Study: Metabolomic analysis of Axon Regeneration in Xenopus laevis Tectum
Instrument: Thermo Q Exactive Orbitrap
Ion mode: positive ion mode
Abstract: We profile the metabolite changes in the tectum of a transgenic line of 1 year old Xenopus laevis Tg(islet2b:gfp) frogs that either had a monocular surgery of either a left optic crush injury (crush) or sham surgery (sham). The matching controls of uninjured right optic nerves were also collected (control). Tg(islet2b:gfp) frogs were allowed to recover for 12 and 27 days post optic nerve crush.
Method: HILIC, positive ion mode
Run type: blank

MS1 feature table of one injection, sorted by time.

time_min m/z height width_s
1.06 230.2466 5.2e4 4
1.06 258.3050 5.1e4 6
1.06 173.0776 5.0e4 6
1.06 541.2591 4.8e4 6
1.06 301.0734 4.7e4 9
1.06 262.1327 4.5e4 6
1.06 465.2588 4.3e4 3
1.06 183.1483 4.3e4 9
1.06 277.0763 4.3e4 6
1.06 389.2486 4.2e4 6
1.11 88.1123 5.0e5 4
1.11 83.0607 4.3e5 4
1.11 344.2263 3.3e5 6
1.11 105.1103 3.3e5 4
1.11 388.2523 3.0e5 4
1.11 432.2784 2.1e5 4
1.11 79.9901 1.6e5 4
1.11 476.3045 1.5e5 4
1.11 87.1000 1.3e5 5
1.11 69.0452 1.2e5 4
1.11 520.3304 8.3e4 5
1.11 95.0605 7.8e4 4
1.11 81.0451 7.7e4 4
1.11 103.0947 7.0e4 5
1.11 285.3268 4.9e4 5
1.11 612.3656 4.9e4 8
1.11 372.2572 4.7e4 5
1.11 564.3564 4.6e4 5
1.11 655.3982 4.5e4 5
1.11 625.3892 4.5e4 11
1.12 352.1808 2.5e5 3
1.12 118.0861 1.7e5 5
1.12 324.1496 1.6e5 3
1.12 132.1015 1.2e5 5
1.12 208.1171 1.0e5 5
1.12 195.1220 7.6e4 4
1.12 494.4393 7.4e4 3
1.12 308.2418 7.3e4 4
1.12 436.3978 6.2e4 3
1.12 119.1177 5.5e4 5
